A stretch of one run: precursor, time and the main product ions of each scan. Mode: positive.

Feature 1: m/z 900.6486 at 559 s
{"data": [[900.650,999],[679.461,269],[737.502,219],[621.415,213],[175.131,213],[505.333,200],[447.288,198],[117.089,181],[853.585,163],[563.373,136],[795.544,131],[897.694,128],[899.147,124],[898.167,109],[898.663,107],[157.102,94],[233.177,92],[389.246,91]]}

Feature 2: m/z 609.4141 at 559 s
{"data": [[609.414,999],[117.089,72],[175.136,61],[81.029,44],[215.149,43],[563.374,43],[186.123,42],[331.212,37],[99.080,35],[273.183,31],[233.176,30],[447.290,28],[115.073,28],[607.765,28],[247.832,23],[445.280,23],[380.245,22],[267.175,21]]}

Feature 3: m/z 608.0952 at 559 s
{"data": [[117.091,999],[186.124,845],[81.030,681],[267.174,676],[247.836,527],[175.132,517],[563.383,512],[273.184,432],[302.207,428],[389.252,418],[306.209,403],[325.212,393],[337.102,328],[305.865,323],[99.079,313],[447.296,313],[606.475,313],[445.285,303]]}

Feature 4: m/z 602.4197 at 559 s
{"data": [[117.090,999],[447.289,939],[175.134,825],[247.828,595],[505.336,557],[233.177,536],[215.146,515],[248.172,515],[186.126,485],[429.282,485],[409.263,472],[409.764,463],[272.178,434],[380.242,434],[445.281,383],[438.279,357],[313.190,353],[389.249,344]]}

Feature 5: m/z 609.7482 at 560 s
{"data": [[609.748,999],[117.089,69],[505.326,64],[273.185,47],[247.832,47],[233.173,42],[87.044,42],[186.125,38],[248.160,34],[389.248,34],[244.168,32],[467.312,32],[563.382,31],[331.204,30],[447.293,29],[267.173,28],[81.028,27],[602.425,27]]}

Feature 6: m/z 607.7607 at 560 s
{"data": [[447.298,999],[267.178,801],[117.091,687],[247.831,569],[215.145,565],[87.042,523],[273.187,497],[186.125,472],[505.340,455],[244.166,405],[467.821,388],[286.855,384],[438.286,367],[563.379,362],[115.073,346],[331.213,299],[605.407,295],[118.094,287]]}

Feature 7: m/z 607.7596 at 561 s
{"data": [[247.830,999],[447.294,901],[267.176,762],[117.090,641],[186.127,603],[215.145,491],[99.080,476],[331.217,468],[563.381,459],[389.255,450],[81.029,436],[505.328,433],[244.168,427],[438.288,375],[286.857,370],[371.241,370],[175.134,364],[605.404,326]]}

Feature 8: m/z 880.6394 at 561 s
{"data": [[175.131,999],[117.089,994],[233.174,807],[115.074,593],[262.196,538],[291.217,471],[87.042,465],[99.078,444],[157.123,434],[176.135,329],[204.154,326],[349.255,273],[101.095,253],[320.238,239],[166.126,231],[108.084,219],[877.679,213],[425.312,210]]}

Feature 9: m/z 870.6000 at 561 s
{"data": [[593.276,999],[533.255,674],[592.270,356],[594.279,285],[870.603,238],[534.255,187],[87.043,162],[460.223,116],[849.576,94],[459.216,89],[850.079,85],[461.234,78],[258.165,66],[595.278,62],[710.663,57],[867.622,54],[117.090,47],[447.220,44]]}

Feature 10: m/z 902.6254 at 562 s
{"data": [[902.626,999],[900.648,205],[900.147,184],[621.417,31],[679.464,30],[117.089,25],[737.502,22],[563.378,22],[505.336,17],[853.585,16],[447.293,16],[899.643,15],[795.543,15],[389.253,15],[175.133,14],[99.079,13],[796.549,12],[331.227,11]]}

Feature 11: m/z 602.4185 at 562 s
{"data": [[233.172,999],[389.249,904],[117.089,899],[186.124,874],[505.334,865],[81.031,860],[447.292,848],[273.182,826],[99.080,822],[244.168,791],[175.133,783],[247.834,675],[467.310,675],[331.223,623],[87.043,605],[563.380,601],[108.085,554],[390.255,532]]}

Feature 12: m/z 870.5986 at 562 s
{"data": [[593.277,999],[870.600,658],[533.253,578],[594.277,347],[592.266,277],[87.043,222],[867.617,145],[534.253,138],[850.079,127],[460.221,117],[849.577,91],[459.222,85],[461.234,77],[868.613,69],[868.120,65],[505.226,65],[710.668,56],[850.582,49]]}

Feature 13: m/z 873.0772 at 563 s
{"data": [[873.079,999],[871.574,952],[593.275,783],[870.597,365],[533.255,361],[870.104,345],[534.257,224],[87.043,220],[592.267,192],[594.279,190],[871.110,184],[849.576,113],[460.223,80],[850.077,74],[533.205,62],[459.215,57],[595.284,48],[850.574,46]]}

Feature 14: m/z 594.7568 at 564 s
{"data": [[117.090,999],[108.085,876],[310.310,577],[175.131,443],[215.145,436],[505.331,361],[87.042,341],[186.124,324],[137.105,321],[233.176,314],[99.078,307],[447.300,287],[195.803,279],[195.149,264],[244.165,264],[563.379,234],[157.121,224],[115.073,202]]}

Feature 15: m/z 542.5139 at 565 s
{"data": [[542.518,999],[524.505,822],[270.279,581],[252.266,321],[525.512,297],[83.084,149],[539.539,130],[272.258,108],[270.192,84],[204.078,82],[527.519,76],[507.486,74],[271.292,72],[285.306,69],[403.343,69],[515.235,67],[253.274,65],[240.273,63]]}

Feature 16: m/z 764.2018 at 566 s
{"data": [[764.192,999],[762.540,353],[101.071,158],[233.174,99],[467.309,97],[175.130,85],[389.248,83],[99.079,80],[737.508,74],[756.864,73],[554.369,68],[215.142,65],[679.459,61],[87.044,60],[244.164,52],[757.197,51],[447.291,48],[762.192,45]]}

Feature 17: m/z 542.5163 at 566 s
{"data": [[542.516,999],[524.506,559],[270.280,319],[525.508,231],[507.492,229],[253.272,224],[252.272,209],[506.479,165],[240.269,141],[540.526,117],[272.261,114],[540.431,109],[409.112,107],[123.116,102],[253.131,85],[471.344,83],[204.112,80],[373.238,80]]}

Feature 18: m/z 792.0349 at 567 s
{"data": [[792.031,999],[789.552,326],[789.053,219],[790.054,135],[264.185,125],[157.121,117],[788.544,104],[99.080,100],[117.090,90],[311.292,64],[747.490,64],[769.517,57],[291.216,55],[313.205,50],[337.108,50],[748.025,50],[429.286,46],[764.523,46]]}

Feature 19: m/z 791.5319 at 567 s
{"data": [[791.538,999],[789.058,374],[789.552,326],[157.120,284],[206.138,127],[233.172,118],[235.162,100],[769.031,96],[787.544,87],[117.090,80],[788.617,74],[768.543,65],[788.538,64],[177.117,61],[769.519,46],[764.544,44],[99.076,42],[787.046,42]]}

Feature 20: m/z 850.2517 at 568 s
{"data": [[355.069,999],[371.101,825],[299.060,463],[223.066,455],[445.120,454],[372.102,425],[225.041,380],[359.028,354],[285.012,293],[356.067,293],[297.082,235],[429.095,223],[850.245,200],[446.126,185],[357.064,183],[807.993,180],[447.116,166],[361.024,147]]}

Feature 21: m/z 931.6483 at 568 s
{"data": [[931.647,999],[929.169,139],[929.663,127],[928.144,55],[117.093,48],[853.579,48],[621.415,38],[87.040,37],[563.366,37],[679.463,35],[928.669,35],[737.508,35],[793.527,33],[587.554,31],[680.458,31],[928.781,29],[186.121,29],[844.059,28]]}

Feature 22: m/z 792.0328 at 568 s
{"data": [[792.034,999],[789.055,322],[789.558,155],[790.058,140],[788.544,123],[157.120,108],[99.078,90],[206.138,71],[769.035,71],[747.495,67],[769.547,62],[371.241,58],[768.544,57],[784.905,42],[117.089,42],[291.209,41],[429.292,41],[446.233,40]]}

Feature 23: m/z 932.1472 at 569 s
{"data": [[932.148,999],[929.665,233],[929.172,220],[930.638,198],[930.173,101],[117.090,78],[175.132,49],[679.463,35],[157.124,34],[621.410,33],[233.173,33],[928.635,31],[505.341,30],[928.686,29],[853.581,27],[928.166,24],[737.496,24],[563.379,23]]}

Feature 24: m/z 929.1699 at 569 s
{"data": [[929.164,999],[737.500,259],[505.337,219],[99.080,202],[621.417,202],[117.090,173],[175.127,169],[81.029,154],[795.540,143],[738.505,139],[911.625,128],[926.710,125],[244.166,123],[203.127,118],[853.598,118],[680.473,116],[927.183,105],[115.075,101]]}

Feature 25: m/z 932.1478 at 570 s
{"data": [[932.149,999],[929.169,257],[930.639,201],[929.672,198],[930.179,136],[117.090,41],[928.664,33],[621.406,25],[175.132,22],[928.162,22],[505.338,20],[563.377,19],[737.496,18],[115.074,17],[930.076,17],[680.460,16],[564.380,16],[679.463,16]]}

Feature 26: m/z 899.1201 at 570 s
{"data": [[899.126,999],[87.043,970],[878.596,656],[879.098,502],[897.163,452],[117.089,450],[841.588,296],[505.335,258],[896.641,249],[679.461,246],[81.029,202],[879.601,197],[853.564,188],[880.104,159],[88.044,155],[157.128,152],[203.130,152],[841.914,152]]}

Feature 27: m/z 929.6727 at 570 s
{"data": [[929.674,999],[117.089,428],[505.337,428],[737.501,405],[795.547,305],[389.253,285],[447.295,285],[621.411,254],[563.371,197],[175.131,193],[926.677,193],[679.463,187],[928.167,178],[99.081,168],[81.029,163],[445.276,158],[853.577,147],[927.197,138]]}

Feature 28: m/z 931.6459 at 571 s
{"data": [[931.646,999],[929.671,200],[929.168,180],[928.665,33],[621.421,31],[679.461,29],[175.130,28],[505.339,26],[795.547,23],[117.091,20],[928.148,20],[563.374,18],[447.292,17],[853.584,16],[737.505,16],[622.424,15],[796.553,13],[854.599,13]]}

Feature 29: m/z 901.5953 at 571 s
{"data": [[901.599,999],[899.623,364],[899.124,327],[87.042,123],[879.098,104],[878.590,59],[879.596,37],[899.284,34],[795.542,30],[81.030,26],[117.090,24],[900.061,23],[737.492,21],[273.185,19],[200.123,18],[898.619,18],[563.379,18],[898.694,16]]}

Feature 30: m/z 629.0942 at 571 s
{"data": [[629.096,999],[117.089,114],[186.126,74],[267.173,69],[81.028,52],[447.293,52],[273.186,51],[389.254,45],[247.830,44],[233.174,41],[621.414,41],[175.131,38],[306.205,34],[627.442,34],[505.334,32],[99.079,31],[564.379,30],[305.871,29]]}

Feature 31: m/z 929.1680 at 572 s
{"data": [[929.172,999],[621.415,319],[795.543,225],[679.463,200],[737.501,195],[447.293,185],[505.335,174],[563.374,166],[117.092,165],[175.132,134],[926.683,122],[927.204,120],[853.587,115],[920.661,114],[233.178,106],[911.630,92],[796.552,88],[389.249,82]]}

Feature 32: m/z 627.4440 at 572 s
{"data": [[247.828,999],[186.125,978],[267.178,912],[117.090,814],[215.148,779],[621.425,723],[563.375,686],[389.252,618],[99.079,599],[505.335,570],[233.174,456],[325.219,456],[447.294,424],[305.869,408],[331.213,403],[81.031,387],[286.859,387],[244.163,379]]}

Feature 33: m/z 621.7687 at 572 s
{"data": [[619.367,999],[117.091,710],[619.425,710],[186.122,643],[380.240,525],[175.133,523],[447.291,487],[563.378,484],[389.251,467],[267.176,458],[618.744,458],[81.031,434],[247.830,395],[619.082,365],[505.333,354],[409.268,324],[215.142,280],[115.074,267]]}

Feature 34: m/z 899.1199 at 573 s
{"data": [[899.126,999],[87.042,644],[879.596,258],[879.096,237],[897.149,235],[878.595,223],[203.127,158],[895.609,135],[896.643,124],[341.193,105],[841.578,100],[849.562,89],[117.089,84],[417.242,73],[881.587,67],[895.977,67],[842.598,66],[896.124,65]]}

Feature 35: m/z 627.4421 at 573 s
{"data": [[247.829,999],[244.166,885],[117.089,870],[186.125,778],[621.415,643],[505.336,587],[175.132,564],[215.144,559],[267.177,540],[248.165,520],[447.295,519],[325.218,517],[81.030,515],[305.870,482],[286.863,451],[273.186,450],[467.309,440],[627.444,430]]}

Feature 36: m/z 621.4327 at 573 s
{"data": [[619.366,999],[247.827,973],[447.289,969],[117.089,830],[619.429,715],[409.263,650],[81.029,631],[186.124,624],[618.751,607],[505.334,584],[302.208,560],[389.254,523],[438.287,504],[619.086,464],[215.143,446],[99.080,436],[563.379,354],[267.177,347]]}

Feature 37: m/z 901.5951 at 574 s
{"data": [[901.602,999],[899.124,310],[899.623,292],[87.043,194],[879.099,99],[878.601,90],[879.607,52],[117.092,48],[899.959,44],[200.124,26],[880.107,25],[649.406,23],[203.128,22],[371.235,22],[417.251,21],[841.554,20],[316.205,19],[899.499,19]]}

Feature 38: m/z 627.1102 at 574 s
{"data": [[186.123,999],[247.829,983],[244.165,904],[267.177,899],[117.089,830],[175.133,741],[621.423,736],[305.872,694],[447.295,690],[157.121,571],[81.028,539],[389.251,537],[438.286,537],[505.336,525],[248.164,518],[215.143,509],[627.113,507],[306.208,499]]}

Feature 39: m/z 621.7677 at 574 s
{"data": [[117.089,999],[619.370,926],[248.163,733],[389.249,659],[81.030,637],[99.080,630],[247.828,614],[233.174,521],[438.290,521],[563.376,508],[619.424,508],[244.165,487],[267.177,453],[505.331,433],[228.817,423],[409.268,417],[215.142,415],[447.295,411]]}

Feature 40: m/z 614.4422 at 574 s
{"data": [[117.089,999],[175.134,643],[108.086,576],[99.079,381],[215.145,371],[233.177,357],[115.074,340],[87.043,331],[137.105,290],[166.128,273],[81.029,237],[196.137,237],[389.249,195],[157.105,193],[101.096,181],[195.154,178],[195.805,178],[157.123,172]]}

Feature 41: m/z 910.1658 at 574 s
{"data": [[117.089,999],[233.174,851],[115.073,433],[349.262,379],[101.095,374],[175.131,362],[157.119,321],[87.043,297],[166.125,280],[262.200,273],[291.215,258],[99.081,239],[204.153,187],[108.086,163],[320.244,158],[465.340,139],[387.286,124],[853.592,124]]}

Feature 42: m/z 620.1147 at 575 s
{"data": [[117.090,999],[244.165,856],[186.123,835],[175.133,830],[247.831,815],[380.246,710],[389.250,672],[233.172,649],[438.287,642],[447.293,596],[467.312,571],[409.268,544],[563.377,544],[525.352,526],[99.081,481],[215.145,473],[81.029,458],[305.877,450]]}

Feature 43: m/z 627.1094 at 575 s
{"data": [[117.090,999],[244.167,751],[99.079,663],[186.123,648],[267.175,645],[505.337,635],[621.423,611],[247.834,604],[81.030,598],[447.290,547],[438.285,511],[563.374,488],[389.250,472],[215.144,469],[248.165,466],[627.108,453],[157.117,447],[305.871,440]]}

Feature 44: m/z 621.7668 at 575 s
{"data": [[619.367,999],[117.089,997],[447.294,868],[389.252,828],[175.131,693],[380.246,671],[81.030,660],[99.078,655],[409.263,652],[267.179,594],[247.828,538],[244.165,504],[215.144,488],[563.378,437],[248.166,436],[186.124,432],[351.224,421],[619.079,403]]}

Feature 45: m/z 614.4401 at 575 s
{"data": [[117.089,999],[108.084,853],[233.177,645],[175.132,500],[137.107,423],[115.073,403],[99.078,334],[166.124,279],[215.145,276],[447.290,268],[157.118,266],[186.126,244],[224.168,232],[611.368,229],[195.802,224],[563.379,205],[389.247,195],[273.190,166]]}

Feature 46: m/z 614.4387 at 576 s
{"data": [[117.089,999],[108.085,719],[215.149,589],[175.132,586],[137.106,572],[233.173,487],[447.294,364],[611.890,362],[195.805,348],[186.120,341],[244.166,320],[157.121,304],[87.042,287],[166.128,284],[195.149,268],[99.082,251],[115.074,248],[101.098,225]]}

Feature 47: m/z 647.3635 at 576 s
{"data": [[337.104,999],[647.364,434],[338.108,171],[101.070,32],[99.081,31],[337.047,29],[644.505,28],[236.940,28],[267.170,28],[504.307,27],[365.131,26],[447.297,26],[645.442,26],[645.510,26],[360.370,24],[339.710,23],[160.107,21],[623.925,21]]}

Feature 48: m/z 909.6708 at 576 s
{"data": [[233.176,999],[117.089,699],[175.133,646],[291.216,597],[101.095,473],[87.044,356],[108.086,325],[262.193,316],[99.078,300],[157.122,262],[258.167,241],[159.138,222],[137.104,218],[115.073,215],[349.255,213],[234.177,201],[367.268,180],[773.572,157]]}

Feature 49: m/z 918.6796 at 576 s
{"data": [[917.126,999],[916.622,965],[117.090,897],[679.458,791],[621.417,789],[273.185,748],[244.165,675],[175.130,650],[563.375,640],[99.079,626],[101.094,617],[215.144,610],[302.205,587],[505.335,569],[389.254,555],[447.295,548],[737.504,546],[795.547,525]]}

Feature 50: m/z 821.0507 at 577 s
{"data": [[821.056,999],[818.075,322],[764.521,233],[818.569,212],[797.540,188],[764.184,120],[819.073,114],[157.122,104],[87.043,101],[798.043,100],[764.869,87],[765.192,87],[337.103,80],[117.089,70],[215.146,62],[799.525,62],[719.491,58],[291.215,57]]}

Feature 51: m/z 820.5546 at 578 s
{"data": [[820.555,999],[818.077,343],[818.582,337],[816.570,116],[233.175,110],[817.600,65],[177.118,59],[157.125,56],[764.527,56],[764.186,53],[337.102,48],[204.157,45],[99.079,43],[206.137,43],[817.540,43],[798.057,42],[797.535,42],[158.128,37]]}

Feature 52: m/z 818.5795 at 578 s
{"data": [[815.571,999],[818.580,899],[814.545,869],[816.068,836],[815.038,829],[157.122,536],[816.550,529],[99.077,406],[764.524,347],[764.198,330],[764.865,317],[87.041,310],[798.052,266],[797.546,263],[117.089,243],[337.089,207],[290.730,177],[158.123,170]]}

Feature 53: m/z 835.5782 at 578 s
{"data": [[835.582,999],[833.107,300],[833.637,280],[117.091,236],[233.172,207],[81.030,184],[87.043,181],[737.497,177],[175.129,174],[305.868,174],[795.540,170],[99.078,169],[467.805,165],[496.329,154],[159.138,147],[157.122,144],[247.829,133],[525.351,133]]}

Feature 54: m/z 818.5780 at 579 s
{"data": [[815.567,999],[816.053,611],[815.042,575],[816.574,478],[818.574,436],[814.530,409],[87.042,235],[337.108,181],[764.867,143],[814.589,139],[817.062,137],[797.553,133],[157.121,125],[764.191,123],[233.175,112],[764.508,112],[117.091,104],[745.130,100]]}

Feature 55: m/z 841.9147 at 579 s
{"data": [[841.915,999],[839.931,275],[840.268,254],[87.043,182],[677.513,128],[395.256,112],[737.504,104],[783.869,96],[438.292,84],[525.345,76],[505.338,73],[838.949,71],[739.510,70],[233.175,67],[678.506,62],[679.461,61],[583.394,59],[101.096,57]]}

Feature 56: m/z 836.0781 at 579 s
{"data": [[836.078,999],[833.603,242],[117.091,218],[467.316,206],[87.042,178],[447.294,161],[833.102,157],[438.284,149],[233.175,140],[99.078,120],[679.464,117],[337.105,98],[554.374,95],[621.420,91],[496.831,90],[115.076,89],[438.784,89],[795.564,89]]}

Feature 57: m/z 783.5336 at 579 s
{"data": [[783.531,999],[87.044,287],[781.216,238],[781.889,209],[781.537,163],[763.014,120],[780.217,120],[99.082,108],[81.032,85],[445.235,83],[235.161,74],[781.154,74],[117.094,72],[780.605,72],[781.743,70],[779.890,68],[781.648,68],[175.132,64]]}

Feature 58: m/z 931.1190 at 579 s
{"data": [[931.122,999],[929.166,965],[928.648,332],[928.144,268],[117.089,158],[737.503,154],[87.043,129],[679.453,127],[563.378,115],[447.289,106],[795.539,104],[621.422,89],[908.119,86],[853.588,85],[505.334,81],[911.628,62],[907.620,61],[921.156,56]]}

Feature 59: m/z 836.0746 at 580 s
{"data": [[836.080,999],[833.614,185],[175.130,152],[305.871,148],[833.105,148],[117.091,146],[87.042,145],[99.079,143],[206.137,139],[233.179,125],[795.535,121],[157.120,118],[737.502,115],[496.335,113],[255.155,110],[337.100,98],[235.160,96],[438.783,96]]}

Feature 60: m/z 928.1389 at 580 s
{"data": [[928.142,999],[87.043,563],[621.418,263],[679.464,249],[563.374,222],[908.626,213],[447.296,194],[907.617,190],[908.120,187],[389.248,164],[117.090,163],[175.130,143],[795.539,142],[505.329,140],[737.498,140],[203.127,137],[853.583,130],[926.159,117]]}

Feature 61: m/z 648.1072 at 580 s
{"data": [[337.104,999],[648.109,434],[338.111,98],[175.130,54],[117.089,48],[81.028,45],[646.418,39],[337.057,38],[628.765,36],[369.354,28],[164.919,28],[186.120,28],[244.170,26],[279.160,24],[371.226,22],[215.155,21],[305.872,21],[115.962,21]]}

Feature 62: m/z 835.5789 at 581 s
{"data": [[835.573,999],[833.587,223],[99.078,154],[101.095,137],[157.123,119],[233.170,113],[438.290,109],[117.090,105],[737.503,103],[833.104,96],[87.042,95],[267.175,94],[447.302,90],[363.916,88],[612.415,86],[331.206,83],[389.244,82],[525.350,79]]}

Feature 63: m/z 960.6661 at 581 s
{"data": [[960.666,999],[958.697,168],[958.193,160],[931.655,98],[957.688,61],[853.593,57],[679.456,53],[957.200,52],[337.097,49],[99.080,45],[957.014,37],[958.029,37],[87.043,35],[932.157,34],[338.106,33],[933.155,29],[278.751,28],[401.965,28]]}

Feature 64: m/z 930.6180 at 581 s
{"data": [[930.621,999],[928.645,297],[928.143,296],[87.043,126],[907.614,67],[117.091,61],[908.121,54],[679.464,44],[795.543,42],[563.378,42],[621.418,40],[505.339,38],[175.131,36],[908.626,29],[737.503,28],[81.028,28],[203.128,27],[592.536,27]]}

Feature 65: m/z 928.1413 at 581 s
{"data": [[928.143,999],[87.043,475],[907.617,414],[908.120,384],[117.089,283],[679.460,259],[563.372,254],[926.167,252],[925.669,188],[908.625,176],[853.593,175],[795.537,154],[505.341,143],[737.497,143],[233.174,136],[564.378,130],[389.250,116],[911.620,114]]}

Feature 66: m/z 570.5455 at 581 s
{"data": [[570.548,999],[552.538,672],[284.296,590],[266.287,376],[553.535,172],[164.921,151],[568.576,108],[534.512,103],[255.285,97],[337.104,89],[552.487,89],[535.524,87],[267.283,85],[210.930,84],[302.299,82],[298.317,78],[268.267,77],[554.538,70]]}

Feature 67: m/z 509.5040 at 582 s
{"data": [[282.279,999],[254.247,950],[509.505,651],[142.937,431],[271.276,210],[253.265,158],[283.281,145],[299.305,134],[281.296,130],[255.249,102],[310.309,67],[160.946,57],[226.219,56],[309.329,54],[175.072,42],[497.693,41],[272.269,38],[256.248,38]]}

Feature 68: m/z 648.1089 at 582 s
{"data": [[337.103,999],[648.108,884],[338.106,116],[646.432,63],[247.834,54],[175.134,48],[447.291,47],[215.140,45],[563.382,44],[81.030,44],[117.092,38],[621.409,37],[389.257,33],[236.948,33],[409.260,32],[645.522,32],[227.806,30],[254.960,29]]}

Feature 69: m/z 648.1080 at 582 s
{"data": [[648.108,999],[337.104,944],[338.107,172],[646.454,82],[117.089,72],[186.125,70],[244.166,57],[215.149,57],[175.132,52],[447.288,48],[81.030,45],[233.178,42],[99.078,40],[248.165,33],[247.831,29],[380.245,28],[563.368,27],[458.308,27]]}

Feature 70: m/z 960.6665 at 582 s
{"data": [[960.665,999],[958.688,244],[958.186,166],[957.673,68],[958.313,47],[117.089,43],[563.375,33],[337.102,32],[389.247,30],[447.294,30],[931.636,29],[679.456,28],[957.178,26],[680.463,26],[795.548,26],[956.683,25],[446.282,24],[931.116,23]]}

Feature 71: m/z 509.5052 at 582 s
{"data": [[509.508,999],[254.249,775],[282.280,768],[142.937,609],[283.283,236],[271.271,203],[253.263,177],[226.218,138],[299.306,131],[310.312,121],[281.291,119],[160.949,108],[255.253,89],[89.059,66],[309.324,58],[254.032,47],[300.304,46],[282.244,45]]}

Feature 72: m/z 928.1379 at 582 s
{"data": [[928.142,999],[87.043,539],[908.114,279],[907.620,208],[925.658,208],[926.172,181],[621.411,149],[679.456,128],[117.090,126],[924.029,106],[908.614,100],[909.130,90],[203.124,87],[563.384,80],[389.256,78],[81.029,76],[924.649,76],[447.297,74]]}

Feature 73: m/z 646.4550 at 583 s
{"data": [[337.104,999],[447.296,249],[81.030,231],[117.091,208],[186.126,170],[563.369,134],[621.408,131],[622.422,130],[238.942,122],[496.329,121],[233.176,119],[438.286,112],[247.830,103],[640.447,103],[185.118,99],[99.079,97],[175.127,97],[267.182,97]]}

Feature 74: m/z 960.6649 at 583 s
{"data": [[960.667,999],[958.190,244],[958.688,206],[957.679,51],[117.090,29],[795.535,26],[505.331,23],[957.171,20],[679.459,20],[215.144,19],[796.540,18],[389.245,17],[853.578,16],[958.995,16],[99.078,15],[737.499,15],[956.970,14],[101.095,14]]}

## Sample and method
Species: Homo sapiens
Instrument: maXis
Material: feces
Dataset: Danone fermentation study
Keywords: fecal, fermentation, fermented foods
